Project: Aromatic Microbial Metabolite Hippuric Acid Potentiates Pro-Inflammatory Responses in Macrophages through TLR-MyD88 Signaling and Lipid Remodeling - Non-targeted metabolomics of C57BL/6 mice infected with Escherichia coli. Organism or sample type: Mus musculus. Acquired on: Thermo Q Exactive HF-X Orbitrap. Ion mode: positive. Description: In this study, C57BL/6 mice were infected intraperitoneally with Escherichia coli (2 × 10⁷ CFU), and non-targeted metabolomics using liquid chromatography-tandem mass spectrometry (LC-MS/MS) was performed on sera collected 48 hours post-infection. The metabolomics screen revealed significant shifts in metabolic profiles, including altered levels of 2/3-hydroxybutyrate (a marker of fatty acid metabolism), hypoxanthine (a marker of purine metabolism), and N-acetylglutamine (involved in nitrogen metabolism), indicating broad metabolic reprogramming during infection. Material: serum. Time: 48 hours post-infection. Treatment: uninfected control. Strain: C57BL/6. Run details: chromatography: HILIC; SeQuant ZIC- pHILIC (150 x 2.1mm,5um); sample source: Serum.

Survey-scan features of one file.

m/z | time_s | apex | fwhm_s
104.1072 | 110 | 4.0e6 | 17
496.4272 | 110 | 1.8e6 | 13
130.3343 | 110 | 1.8e6 | 19
506.3608 | 110 | 1.8e6 | 17
130.3359 | 110 | 1.6e6 | 17
520.4342 | 110 | 1.1e6 | 15
496.2774 | 110 | 1.0e6 | 16
222.0587 | 110 | 7.9e5 | 11
127.0317 | 110 | 6.9e5 | 17
496.3983 | 110 | 6.5e5 | 9
520.2729 | 110 | 6.4e5 | 13
57.9260 | 111 | 4.9e6 | 18
480.3455 | 111 | 2.1e6 | 16
496.3743 | 111 | 1.9e6 | 16
496.4339 | 111 | 1.5e6 | 15
398.3271 | 111 | 1.3e6 | 18
344.2285 | 111 | 5.5e5 | 15
130.0834 | 112 | 6.6e6 | 18
130.0850 | 112 | 5.8e6 | 10
508.3407 | 112 | 5.2e6 | 15
57.9265 | 112 | 4.5e6 | 17
124.3343 | 112 | 2.8e6 | 16
98.9844 | 112 | 1.6e6 | 21
509.3807 | 112 | 1.3e6 | 15
208.0972 | 112 | 1.2e6 | 9
86.0966 | 112 | 8.7e5 | 11
54.9244 | 112 | 6.7e5 | 12
130.8396 | 112 | 6.6e5 | 19
99.0807 | 112 | 3.9e5 | 26
55.2598 | 114 | 7.0e6 | 15
523.3506 | 114 | 3.9e6 | 18
124.3357 | 114 | 2.7e6 | 15
497.3223 | 114 | 2.2e6 | 16
478.3303 | 114 | 2.0e6 | 17
502.3295 | 114 | 1.0e6 | 17
499.5719 | 114 | 1.0e6 | 13
493.1409 | 114 | 1.0e6 | 13
373.3148 | 114 | 7.9e5 | 12
478.3214 | 114 | 7.8e5 | 16
307.1293 | 114 | 7.5e5 | 47
127.0304 | 114 | 7.1e5 | 17
523.8100 | 114 | 6.2e5 | 16
256.1313 | 114 | 6.0e5 | 9
120.0811 | 114 | 5.4e5 | 18
71.0722 | 114 | 5.0e5 | 16
179.1071 | 114 | 5.0e5 | 45
124.5851 | 114 | 4.3e5 | 10
216.1963 | 115 | 4.5e6 | 11
370.2958 | 115 | 3.7e6 | 10
174.1129 | 115 | 1.3e6 | 13
199.1082 | 115 | 8.7e5 | 9
124.5863 | 115 | 4.6e5 | 8
56.0161 | 115 | 4.4e5 | 7
496.3681 | 116 | 2.8e6 | 16
540.3671 | 116 | 2.7e6 | 8
519.3283 | 116 | 2.6e6 | 17
256.1759 | 116 | 1.6e6 | 9
584.3359 | 116 | 1.6e6 | 11
492.3097 | 116 | 1.1e6 | 9
496.4055 | 116 | 8.7e5 | 7
356.2800 | 116 | 7.9e5 | 8
125.0001 | 116 | 7.7e5 | 7
314.1471 | 116 | 7.4e5 | 175
227.1282 | 116 | 7.2e5 | 19
396.3116 | 116 | 7.2e5 | 17
54.9240 | 116 | 5.4e5 | 12
377.2632 | 116 | 5.2e5 | 7
122.0967 | 116 | 4.3e5 | 12
131.0706 | 116 | 3.5e5 | 36
174.1493 | 117 | 6.3e6 | 27
343.2960 | 117 | 3.5e6 | 7
212.1497 | 117 | 3.0e6 | 6
344.2801 | 117 | 2.0e6 | 7
368.2801 | 117 | 1.6e6 | 7
560.3356 | 117 | 1.4e6 | 9
240.2327 | 117 | 9.9e5 | 8
209.1176 | 117 | 7.7e5 | 18
454.3301 | 117 | 6.8e5 | 8
283.1756 | 117 | 5.6e5 | 11
171.1020 | 117 | 5.0e5 | 29
387.1933 | 117 | 4.5e5 | 11
339.3456 | 117 | 3.4e5 | 41
426.3222 | 118 | 5.5e6 | 6
355.2637 | 118 | 3.8e6 | 6
342.2644 | 118 | 3.3e6 | 4
373.2742 | 118 | 2.6e6 | 6
302.2153 | 118 | 1.3e6 | 3
536.3359 | 118 | 1.1e6 | 8
133.0862 | 118 | 9.5e5 | 8
160.0972 | 118 | 9.3e5 | 7
138.0917 | 118 | 8.7e5 | 4
260.1861 | 118 | 4.6e5 | 7
91.0545 | 119 | 6.2e6 | 7
180.0659 | 119 | 4.8e6 | 4
118.0865 | 119 | 4.0e6 | 3
198.0530 | 119 | 4.0e6 | 4
105.0338 | 119 | 2.7e6 | 4
115.0869 | 119 | 1.8e6 | 3
89.0599 | 119 | 1.4e6 | 10
124.0430 | 119 | 1.1e6 | 4
146.0815 | 119 | 7.5e5 | 4
216.1235 | 119 | 6.9e5 | 4
143.0818 | 119 | 6.2e5 | 7
256.8509 | 119 | 6.0e5 | 7
222.0531 | 119 | 5.4e5 | 8
327.0085 | 119 | 4.8e5 | 22
228.1236 | 119 | 4.7e5 | 4
142.0866 | 119 | 3.5e5 | 10
294.8615 | 120 | 8.2e5 | 44
184.1700 | 120 | 6.4e5 | 15
125.0964 | 120 | 6.1e5 | 47
355.2846 | 120 | 4.8e5 | 16
185.1176 | 120 | 3.8e5 | 24
193.1228 | 120 | 3.7e5 | 49
153.1277 | 120 | 3.1e5 | 15
188.1285 | 120 | 3.1e5 | 18
445.1205 | 120 | 3.0e5 | 27
118.0865 | 121 | 7.4e6 | 9
574.3180 | 121 | 4.0e5 | 19
280.1860 | 121 | 4.0e5 | 8
125.1076 | 121 | 3.9e5 | 18
147.0808 | 121 | 3.6e5 | 17
224.1285 | 122 | 3.2e6 | 15
53.0231 | 122 | 1.2e6 | 12
53.0235 | 122 | 1.0e6 | 12
213.0950 | 122 | 7.6e5 | 8
112.0872 | 122 | 6.9e5 | 16
315.1586 | 122 | 5.4e5 | 11
146.9806 | 122 | 4.6e5 | 16
239.1064 | 122 | 4.2e5 | 7
394.2898 | 122 | 4.2e5 | 9
175.0869 | 122 | 3.1e5 | 12
88.0759 | 124 | 4.1e6 | 40
59.0607 | 124 | 1.9e6 | 166
310.2381 | 124 | 6.2e5 | 21
222.1129 | 124 | 5.6e5 | 16
122.0814 | 125 | 1.3e6 | 13
234.0774 | 125 | 1.0e6 | 12
199.1697 | 125 | 7.3e5 | 13
326.3785 | 125 | 6.8e5 | 12
143.1070 | 125 | 5.5e5 | 38
417.3369 | 125 | 4.6e5 | 21
598.3180 | 125 | 3.3e5 | 17
177.1277 | 125 | 3.1e5 | 19
253.1551 | 126 | 6.5e5 | 38
168.0692 | 126 | 3.6e5 | 16
111.0668 | 126 | 3.6e5 | 12
102.1280 | 126 | 3.3e5 | 32
225.1488 | 126 | 3.2e5 | 11
346.2743 | 126 | 3.1e5 | 11
61.0399 | 127 | 1.1e6 | 31
127.0756 | 127 | 6.2e5 | 25
348.2254 | 127 | 4.5e5 | 27
127.1120 | 127 | 4.0e5 | 38
369.3520 | 127 | 3.3e5 | 9
298.1145 | 128 | 7.0e5 | 24
212.1027 | 129 | 6.0e5 | 9
184.0609 | 129 | 3.2e5 | 24
239.1646 | 130 | 6.7e5 | 40
204.1235 | 131 | 5.0e5 | 46
213.0952 | 131 | 3.5e5 | 9
114.0916 | 134 | 7.1e6 | 36
304.2357 | 134 | 7.9e5 | 49
229.1439 | 134 | 4.6e5 | 54
385.2743 | 134 | 4.0e5 | 39
280.1861 | 134 | 3.8e5 | 11
132.1022 | 136 | 3.4e5 | 24
496.3119 | 137 | 6.1e5 | 9
504.3453 | 138 | 3.6e5 | 8
496.4264 | 139 | 4.1e5 | 15
410.3270 | 139 | 4.1e5 | 25
148.0607 | 139 | 3.5e5 | 8
442.2900 | 139 | 3.4e5 | 20
544.3649 | 140 | 3.9e5 | 11
497.3648 | 141 | 5.8e5 | 35
195.1231 | 143 | 5.3e6 | 4
168.1234 | 143 | 3.9e6 | 11
104.0709 | 144 | 5.4e6 | 16
276.1963 | 144 | 4.4e5 | 44
496.3826 | 144 | 3.5e5 | 9
185.1289 | 145 | 7.2e5 | 45
57.8145 | 146 | 5.2e6 | 13
104.1072 | 146 | 3.2e6 | 9
520.3112 | 146 | 6.0e5 | 15
524.3483 | 146 | 5.6e5 | 17
529.2553 | 146 | 4.0e5 | 18
663.4548 | 146 | 3.6e5 | 30
221.1703 | 147 | 2.5e6 | 25
124.0853 | 147 | 2.4e6 | 7
420.3194 | 147 | 4.0e5 | 28
328.2357 | 147 | 3.1e5 | 35
496.3001 | 148 | 5.3e5 | 19
169.1227 | 148 | 4.0e5 | 85
239.1283 | 148 | 4.0e5 | 47
599.3911 | 148 | 3.3e5 | 16
222.0587 | 148 | 3.2e5 | 20
104.1072 | 149 | 4.2e6 | 8
394.2899 | 150 | 3.3e5 | 29
55.1484 | 152 | 6.5e6 | 4
496.4288 | 152 | 5.7e5 | 8
497.3673 | 152 | 5.2e5 | 6
57.8148 | 153 | 5.3e6 | 24
58.0387 | 153 | 2.4e6 | 29
221.6720 | 153 | 9.0e5 | 21
441.7889 | 153 | 6.0e5 | 12
357.2792 | 153 | 4.9e5 | 39
213.1127 | 153 | 3.4e5 | 7
212.1496 | 154 | 2.1e6 | 157
478.3299 | 154 | 9.2e5 | 6
133.0862 | 154 | 7.0e5 | 26
462.1472 | 154 | 4.0e5 | 44
218.1109 | 154 | 3.4e5 | 29
343.2960 | 155 | 9.9e5 | 17
383.2180 | 155 | 3.9e5 | 134
76.0395 | 155 | 3.7e5 | 18
654.3330 | 155 | 3.7e5 | 43
246.2068 | 156 | 2.0e6 | 26
479.2968 | 156 | 7.4e5 | 25
381.2026 | 156 | 6.8e5 | 51
240.2326 | 156 | 5.2e5 | 11
91.0545 | 157 | 3.7e6 | 29
272.1860 | 157 | 1.4e6 | 25
86.0966 | 157 | 5.2e5 | 26
223.1333 | 157 | 3.5e5 | 39
192.0693 | 158 | 8.2e5 | 23
496.3070 | 158 | 5.7e5 | 21
173.1370 | 158 | 3.2e5 | 15
555.3648 | 158 | 3.2e5 | 12
256.1758 | 159 | 1.3e6 | 49
175.0870 | 159 | 1.3e6 | 26
384.7726 | 159 | 6.8e5 | 20
211.1082 | 159 | 5.7e5 | 16
522.3788 | 159 | 5.6e5 | 40
151.1121 | 159 | 5.5e5 | 15
479.3325 | 159 | 4.6e5 | 34
371.2990 | 159 | 4.5e5 | 17
344.2996 | 161 | 4.5e5 | 12
389.2546 | 161 | 4.4e5 | 12
267.1724 | 161 | 4.3e5 | 22
256.1312 | 161 | 3.5e5 | 30
478.2937 | 162 | 3.3e6 | 21
195.0850 | 162 | 2.4e6 | 18
520.3177 | 162 | 1.8e6 | 45
239.1492 | 162 | 1.7e6 | 221
520.3636 | 162 | 1.7e6 | 17
520.3225 | 162 | 1.4e6 | 29
496.3129 | 162 | 1.3e6 | 40
480.3094 | 162 | 1.2e6 | 29
483.3283 | 162 | 1.2e6 | 18
496.2496 | 162 | 8.0e5 | 8
500.2778 | 162 | 6.4e5 | 23
248.2224 | 162 | 5.9e5 | 17
496.4326 | 162 | 5.8e5 | 22
399.2512 | 162 | 4.7e5 | 74
504.3091 | 162 | 4.1e5 | 16
520.4361 | 162 | 3.7e5 | 47
504.3416 | 162 | 3.6e5 | 23
247.2103 | 162 | 3.4e5 | 20
526.2936 | 163 | 5.5e6 | 25
57.8150 | 163 | 5.1e6 | 22
58.0385 | 163 | 2.8e6 | 27
55.2598 | 163 | 2.3e6 | 23
58.2629 | 163 | 2.3e6 | 50
58.0389 | 163 | 1.8e6 | 25
523.3508 | 163 | 1.5e6 | 35
370.2958 | 163 | 1.3e6 | 19
524.3947 | 163 | 8.5e5 | 17
344.2801 | 163 | 8.2e5 | 10
424.3428 | 163 | 8.1e5 | 16
520.3704 | 163 | 8.1e5 | 36
480.3455 | 163 | 7.7e5 | 20
483.3648 | 163 | 7.1e5 | 28
496.3743 | 163 | 6.4e5 | 50
122.0967 | 163 | 5.8e5 | 19
398.3271 | 163 | 5.5e5 | 21
560.3355 | 163 | 4.3e5 | 26
571.3487 | 163 | 4.1e5 | 37
183.1133 | 163 | 4.0e5 | 7
242.1755 | 163 | 3.6e5 | 28
496.3851 | 163 | 3.4e5 | 19
502.2936 | 164 | 4.8e6 | 26
124.0857 | 164 | 4.4e6 | 6
512.3357 | 164 | 3.9e6 | 7
468.3093 | 164 | 3.1e6 | 22
496.3577 | 164 | 2.7e6 | 17
316.2487 | 164 | 2.2e6 | 6
185.0827 | 164 | 1.4e6 | 7
328.2486 | 164 | 1.2e6 | 6
342.2644 | 164 | 1.1e6 | 11
386.2905 | 164 | 1.1e6 | 7
540.3669 | 164 | 7.9e5 | 16
152.1002 | 164 | 7.4e5 | 44
119.0858 | 164 | 6.0e5 | 22
544.3162 | 164 | 5.7e5 | 29
143.0818 | 164 | 5.4e5 | 141
125.0001 | 164 | 5.1e5 | 26
506.3605 | 164 | 4.9e5 | 50
228.1235 | 164 | 4.9e5 | 8
310.1785 | 164 | 4.3e5 | 7
361.2743 | 164 | 4.1e5 | 30
584.3357 | 164 | 4.0e5 | 30
442.2902 | 164 | 4.0e5 | 13
265.1803 | 164 | 4.0e5 | 30
496.2755 | 164 | 3.8e5 | 37
181.0611 | 164 | 3.7e5 | 9
171.1019 | 164 | 3.6e5 | 4
493.1412 | 164 | 3.6e5 | 32
520.2426 | 164 | 3.6e5 | 18
59.0495 | 164 | 3.5e5 | 28
520.4098 | 164 | 3.1e5 | 17
300.1993 | 165 | 7.1e6 | 4
355.2636 | 165 | 6.4e6 | 6
105.0338 | 165 | 5.7e6 | 6
102.0916 | 165 | 5.2e6 | 7
251.1030 | 165 | 5.0e6 | 4
86.0603 | 165 | 4.9e6 | 4
373.2741 | 165 | 4.4e6 | 6
104.0708 | 165 | 4.2e6 | 9
190.0502 | 165 | 4.2e6 | 4
251.0490 | 165 | 4.0e6 | 4
148.0607 | 165 | 3.9e6 | 4
302.2152 | 165 | 3.2e6 | 4
50.5444 | 165 | 3.0e6 | 7
314.2329 | 165 | 2.6e6 | 4
130.0866 | 165 | 2.4e6 | 23
50.5448 | 165 | 2.3e6 | 7
146.0815 | 165 | 2.1e6 | 4
124.0526 | 165 | 1.8e6 | 7
160.0971 | 165 | 1.7e6 | 6
167.1071 | 165 | 1.5e6 | 6
118.0654 | 165 | 1.4e6 | 6
127.0393 | 165 | 1.4e6 | 3
232.1184 | 165 | 1.2e6 | 8
174.0553 | 165 | 1.1e6 | 4
312.2173 | 165 | 1.1e6 | 4
203.1783 | 165 | 1.1e6 | 4
80.0497 | 165 | 9.5e5 | 9
110.0506 | 165 | 8.5e5 | 6
229.1552 | 165 | 8.4e5 | 6
223.1697 | 165 | 7.8e5 | 7
358.2593 | 165 | 7.8e5 | 4
105.0701 | 165 | 7.6e5 | 9
391.2847 | 165 | 7.6e5 | 155
384.2749 | 165 | 6.4e5 | 6
146.1179 | 165 | 4.9e5 | 9
481.3127 | 165 | 4.7e5 | 20
344.2283 | 165 | 4.4e5 | 68
142.0858 | 165 | 3.8e5 | 29
328.2121 | 165 | 3.4e5 | 6
94.0654 | 165 | 3.3e5 | 38
136.0396 | 166 | 6.7e6 | 4
274.1838 | 166 | 5.3e6 | 4
147.0767 | 166 | 5.2e6 | 4
209.1176 | 166 | 4.7e6 | 4
248.1114 | 166 | 4.3e6 | 4
188.0710 | 166 | 4.2e6 | 4
288.2172 | 166 | 4.1e6 | 4
130.0654 | 166 | 3.9e6 | 6
462.1977 | 166 | 3.7e6 | 3
144.0659 | 166 | 3.0e6 | 6
201.1027 | 166 | 3.0e6 | 4
159.0920 | 166 | 2.6e6 | 3
251.1282 | 166 | 2.6e6 | 4
172.0971 | 166 | 1.6e6 | 7
168.0658 | 166 | 1.5e6 | 6
205.0976 | 166 | 1.4e6 | 3
298.0971 | 166 | 1.2e6 | 3
229.0975 | 166 | 1.0e6 | 3
108.0447 | 166 | 9.9e5 | 4
204.1234 | 166 | 9.0e5 | 10
130.0502 | 166 | 8.5e5 | 4
286.2016 | 166 | 8.2e5 | 7
84.0810 | 166 | 8.1e5 | 8
178.0536 | 166 | 7.4e5 | 7
195.1384 | 166 | 6.3e5 | 12
249.1853 | 166 | 5.6e5 | 18
149.0965 | 166 | 5.2e5 | 9
221.1540 | 166 | 5.0e5 | 10
585.2716 | 166 | 4.7e5 | 9
199.1082 | 166 | 3.9e5 | 19
253.1802 | 166 | 3.4e5 | 28
190.0866 | 167 | 7.0e6 | 4
231.1343 | 167 | 3.8e6 | 4
243.0980 | 167 | 3.4e6 | 6
243.1075 | 167 | 2.2e6 | 4
167.0931 | 167 | 1.4e6 | 6
152.0710 | 167 | 1.2e6 | 8
237.1853 | 167 | 1.2e6 | 8
117.0549 | 167 | 9.3e5 | 3
81.0337 | 167 | 7.2e5 | 3
125.0713 | 167 | 6.6e5 | 10
231.0729 | 167 | 5.4e5 | 4
124.0430 | 167 | 4.6e5 | 15
236.1133 | 167 | 4.5e5 | 99
95.0494 | 167 | 4.5e5 | 9
225.1853 | 167 | 4.4e5 | 10
448.2183 | 167 | 4.3e5 | 8
189.1642 | 167 | 4.2e5 | 4
179.1435 | 167 | 4.2e5 | 12
150.0552 | 167 | 4.0e5 | 6
